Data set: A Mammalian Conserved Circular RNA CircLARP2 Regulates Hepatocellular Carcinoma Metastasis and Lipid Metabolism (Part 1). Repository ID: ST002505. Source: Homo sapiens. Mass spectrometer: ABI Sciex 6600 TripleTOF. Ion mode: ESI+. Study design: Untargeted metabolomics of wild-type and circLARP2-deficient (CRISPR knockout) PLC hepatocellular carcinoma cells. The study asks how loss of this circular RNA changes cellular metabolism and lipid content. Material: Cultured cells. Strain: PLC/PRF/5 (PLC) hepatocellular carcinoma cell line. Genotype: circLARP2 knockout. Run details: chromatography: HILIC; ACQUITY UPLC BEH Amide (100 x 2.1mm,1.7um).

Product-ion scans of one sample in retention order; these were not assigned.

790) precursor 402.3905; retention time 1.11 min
[45.030,0.250],[88.071,0.250],[89.056,0.250],[120.057,0.250],[133.084,0.750],[283.248,0.250],[283.260,0.250],[340.355,1.000],[358.369,0.250],[384.387,0.750].

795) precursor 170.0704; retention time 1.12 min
[67.056,0.333],[93.057,0.333],[116.048,0.667],[134.052,0.333],[143.059,0.333],[153.038,0.333],[155.077,0.333],[170.070,1.000].

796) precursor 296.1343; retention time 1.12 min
[59.044,0.333],[81.070,0.333],[87.044,0.667],[101.056,0.333],[136.053,0.333],[149.023,0.333],[150.071,1.000],[164.087,1.000],[164.098,0.333].

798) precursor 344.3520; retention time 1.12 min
[45.033,0.604],[89.058,1.000],[133.083,0.305].

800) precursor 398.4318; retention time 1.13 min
[71.083,0.068],[85.029,0.135],[111.111,0.068],[198.038,0.068],[256.265,0.135],[336.331,0.135],[359.357,0.135],[359.368,0.203],[359.405,0.203],[398.437,1.000].

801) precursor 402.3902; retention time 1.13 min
[45.035,0.050],[88.070,0.050],[89.062,0.100],[120.059,0.050],[133.086,0.100],[283.262,0.050],[340.355,0.314],[366.341,0.050],[384.373,0.075],[402.388,1.000].

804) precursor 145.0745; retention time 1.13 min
[82.049,1.000],[91.052,1.000],[128.048,1.000].

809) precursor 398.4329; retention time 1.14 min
[88.068,0.043],[198.045,0.043],[230.248,0.043],[332.338,0.085],[332.366,0.043],[336.313,0.085],[380.432,0.043],[398.431,1.000].

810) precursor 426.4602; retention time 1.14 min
[60.079,0.261],[85.025,1.000],[133.081,0.087],[149.128,0.087],[195.173,0.087],[265.241,0.087],[269.157,0.087],[354.319,0.087],[354.345,0.174],[426.460,0.473].

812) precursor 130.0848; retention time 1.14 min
[70.068,1.000],[77.038,0.076],[103.059,0.054].

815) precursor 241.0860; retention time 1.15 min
[41.037,0.333],[42.043,0.333],[45.036,1.000],[47.035,0.333],[57.070,0.333],[69.067,0.333],[71.085,0.333],[79.039,0.333],[89.064,0.333],[194.075,0.667].

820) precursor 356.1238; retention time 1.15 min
[88.078,0.195],[106.084,0.174],[153.005,0.094],[154.003,0.067],[198.065,0.107],[261.017,0.476],[262.019,1.000],[274.090,0.095],[275.108,0.094],[338.344,0.215].

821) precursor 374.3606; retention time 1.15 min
[57.071,0.086],[70.067,0.086],[88.074,0.043],[102.090,0.086],[115.040,0.043],[150.106,0.043],[312.319,0.696],[338.326,0.086],[356.348,0.270],[374.356,1.000].

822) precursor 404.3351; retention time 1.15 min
[70.067,0.190],[74.056,0.190],[88.072,0.380],[106.089,0.190],[186.183,1.000],[200.199,0.190],[228.191,0.190],[246.202,0.380],[246.224,0.285],[262.211,0.285].

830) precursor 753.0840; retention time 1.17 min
[377.033,0.047],[399.034,1.000],[694.441,0.094].

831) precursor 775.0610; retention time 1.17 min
[184.068,0.141],[185.071,0.028],[385.244,0.028],[390.255,0.028],[399.023,0.084],[399.051,0.056],[739.528,0.028],[772.636,0.028],[775.059,1.000].

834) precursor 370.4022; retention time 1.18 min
[45.029,0.524],[58.067,0.524],[59.049,0.524],[71.068,0.524],[73.028,0.524],[81.071,0.524],[89.053,1.000],[95.081,0.524],[261.090,1.000],[270.073,1.000].

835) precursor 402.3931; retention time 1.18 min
[45.032,0.067],[87.040,0.044],[89.057,0.088],[103.080,0.044],[120.063,0.044],[133.078,0.067],[147.103,0.044],[283.262,0.067],[340.365,0.322],[402.393,1.000].

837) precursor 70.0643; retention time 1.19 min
[41.038,1.000].

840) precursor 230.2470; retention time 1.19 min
[43.053,0.667],[44.048,0.667],[57.071,1.000],[57.076,0.333],[62.057,0.333],[68.044,0.333],[70.059,1.000],[81.062,0.333],[148.089,1.000],[230.243,0.667].

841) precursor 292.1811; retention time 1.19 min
[85.035,0.333],[88.071,0.333],[106.059,0.333],[125.019,0.333],[130.088,0.333],[134.060,0.333],[160.102,0.667],[160.113,1.000],[244.246,0.667],[256.132,0.667].

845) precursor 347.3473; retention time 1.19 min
[45.031,0.073],[58.058,0.073],[70.062,0.073],[88.072,0.145],[102.088,0.218],[212.116,0.145],[244.143,0.145],[284.294,0.291],[285.290,1.000],[311.296,0.145].

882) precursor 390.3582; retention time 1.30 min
[45.031,0.112],[89.061,0.250],[90.064,0.069],[91.063,0.071],[133.083,0.143],[256.267,0.081],[274.279,0.064],[284.285,0.247],[316.295,0.150],[328.326,1.000].

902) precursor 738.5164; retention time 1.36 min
[164.002,0.077],[184.069,0.148],[361.267,0.148],[597.453,0.225],[597.483,0.296],[597.521,0.148],[679.444,0.225],[679.477,0.225],[720.447,0.148],[738.524,1.000].

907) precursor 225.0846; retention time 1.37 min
[45.032,1.000],[57.068,1.000],[95.050,1.000],[95.084,1.000],[109.099,1.000].

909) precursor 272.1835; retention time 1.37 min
[44.048,0.333],[57.065,0.333],[71.077,0.333],[81.066,0.333],[83.046,0.333],[88.076,0.333],[135.117,0.667],[195.143,1.000],[212.239,0.667],[230.135,1.000].

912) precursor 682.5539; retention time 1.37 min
[264.265,0.667],[264.283,1.000],[502.468,0.333],[502.519,0.667],[520.500,0.667],[682.547,1.000].

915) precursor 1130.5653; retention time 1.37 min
[816.585,1.000].

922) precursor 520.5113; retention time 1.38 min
[45.030,0.088],[45.037,0.088],[89.061,1.000],[131.066,0.088],[133.083,0.714],[177.112,0.267],[264.269,0.221],[362.322,0.177],[503.278,0.133],[503.313,0.177].

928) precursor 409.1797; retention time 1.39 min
[89.056,0.500],[112.998,1.000],[133.088,0.500],[169.023,0.500],[217.046,0.500],[368.396,0.500].

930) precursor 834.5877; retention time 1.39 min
[184.076,0.338],[186.080,0.038],[355.065,0.076],[647.458,0.038],[649.512,0.038],[675.454,0.038],[775.006,0.038],[834.585,1.000].

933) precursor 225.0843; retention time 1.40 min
[56.045,1.000],[79.053,1.000],[105.030,1.000],[123.066,1.000],[123.114,1.000],[209.014,1.000],[209.029,1.000].

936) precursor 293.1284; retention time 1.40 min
[101.057,1.000],[126.027,0.500],[133.107,0.500],[159.085,0.500],[233.086,0.500].

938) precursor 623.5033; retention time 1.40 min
[133.096,0.333],[184.069,0.333],[623.498,1.000].

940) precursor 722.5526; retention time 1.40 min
[359.253,0.137],[364.262,0.068],[502.494,0.068],[722.561,1.000].

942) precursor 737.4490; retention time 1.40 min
[184.065,0.333],[335.090,0.333],[719.403,0.333],[719.440,1.000],[726.551,0.333],[726.574,0.333],[737.444,0.667].

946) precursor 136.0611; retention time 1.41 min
[65.013,0.250],[65.041,0.500],[67.029,0.250],[91.048,0.500],[91.054,0.500],[92.023,0.250],[93.061,0.500],[109.013,1.000],[119.031,1.000],[136.058,0.500].

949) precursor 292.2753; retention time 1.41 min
[70.065,0.500],[124.080,0.500],[160.106,0.500],[229.223,0.500],[230.224,0.500],[230.246,1.000],[244.259,0.500].

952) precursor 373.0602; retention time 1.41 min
[45.030,0.333],[70.065,0.333],[73.043,0.333],[89.060,0.333],[256.258,0.667],[256.267,0.667],[266.995,0.667],[318.297,1.000],[318.315,1.000],[325.325,0.667].

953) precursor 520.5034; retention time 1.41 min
[45.030,0.168],[89.056,0.597],[133.086,1.000],[177.106,0.252],[177.121,0.168],[221.133,0.168],[264.269,0.421],[264.281,0.337],[282.282,0.168],[503.300,0.252].

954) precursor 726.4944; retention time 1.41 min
[184.072,0.333],[362.274,0.333],[363.281,0.333],[665.430,0.333],[666.503,0.333],[667.440,0.667],[667.480,1.000],[667.516,0.333],[726.490,0.992].

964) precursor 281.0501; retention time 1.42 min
[81.043,0.153],[88.023,0.307],[88.030,0.153],[88.075,0.153],[95.082,0.153],[116.057,0.307],[122.075,0.307],[123.075,1.000],[148.021,0.307],[151.025,0.153].

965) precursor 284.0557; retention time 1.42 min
[43.052,0.333],[45.032,0.667],[46.035,0.333],[46.041,0.333],[57.067,0.333],[60.080,0.667],[71.086,0.667],[89.059,1.000],[134.093,0.333],[211.071,0.667].

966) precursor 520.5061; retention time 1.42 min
[45.033,0.132],[89.057,1.000],[133.086,0.815],[177.116,0.395],[221.141,0.395],[264.272,0.658],[264.285,0.263],[265.172,0.263],[503.291,0.395],[503.313,0.395].

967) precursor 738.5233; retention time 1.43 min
[160.037,0.500],[184.078,1.000],[336.104,0.500],[361.261,0.500],[597.456,1.000],[597.483,1.000],[597.511,1.000],[679.455,1.000],[679.477,1.000],[720.503,1.000].

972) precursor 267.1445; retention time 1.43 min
[57.069,0.500],[59.057,0.500],[81.042,0.500],[98.987,1.000],[122.067,1.000],[123.074,0.500],[137.076,0.500],[139.094,0.500].

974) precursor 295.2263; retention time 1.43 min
[59.050,1.000],[107.047,1.000],[121.078,1.000],[133.060,1.000],[136.056,1.000],[162.079,1.000],[166.085,1.000].

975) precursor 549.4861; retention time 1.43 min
[549.463,1.000],[549.513,1.000].

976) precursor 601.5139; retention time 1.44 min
[601.457,0.500],[601.495,1.000],[601.540,0.500],[601.560,0.500].

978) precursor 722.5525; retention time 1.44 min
[184.070,0.214],[359.242,0.107],[359.279,0.214],[364.253,0.107],[682.565,0.107],[720.329,0.107],[722.549,1.000].

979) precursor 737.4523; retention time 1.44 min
[719.387,1.000],[722.518,1.000],[722.552,1.000].

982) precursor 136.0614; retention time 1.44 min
[65.036,0.333],[67.033,0.667],[77.042,0.667],[77.050,0.667],[78.042,0.333],[91.050,0.667],[94.040,0.333],[109.016,1.000],[119.032,1.000],[119.043,1.000].

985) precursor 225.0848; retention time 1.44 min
[55.051,0.500],[57.033,0.500],[71.087,0.500],[87.036,0.500],[102.091,0.500],[105.030,1.000],[106.084,0.500],[123.066,0.500],[125.061,0.500],[145.068,0.500].

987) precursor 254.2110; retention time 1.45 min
[59.048,1.000],[136.059,1.000],[172.095,0.500],[195.170,0.500].

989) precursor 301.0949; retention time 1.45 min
[45.036,0.266],[61.005,0.133],[63.005,0.133],[75.025,0.133],[89.060,0.399],[89.065,0.266],[121.095,0.133],[136.063,1.000],[137.068,0.399],[283.281,0.399].

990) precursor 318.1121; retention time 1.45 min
[70.063,0.089],[88.074,0.301],[102.091,0.128],[186.072,0.044],[256.265,1.000],[270.279,0.279],[300.286,0.102].

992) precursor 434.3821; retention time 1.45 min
[73.026,0.333],[89.055,0.667],[114.030,0.333],[133.083,0.667],[133.094,0.333],[134.086,0.667],[135.097,0.667],[179.109,0.333],[372.349,0.667],[434.378,1.000].

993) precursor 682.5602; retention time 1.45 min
[264.269,0.614],[490.498,0.246],[502.465,0.123],[502.525,0.246],[504.511,0.246],[520.474,0.246],[520.535,0.123],[682.568,1.000].

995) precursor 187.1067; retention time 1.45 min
[76.031,0.667],[81.046,1.000],[103.029,0.667],[104.047,0.333],[108.042,0.333],[111.054,0.333],[116.030,0.333],[125.075,1.000],[159.075,0.333].

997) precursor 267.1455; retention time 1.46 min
[81.040,0.500],[89.057,0.500],[98.983,1.000],[122.072,1.000],[123.075,0.500],[124.080,1.000],[134.062,0.500],[139.095,0.500],[149.071,0.500],[207.101,0.500].
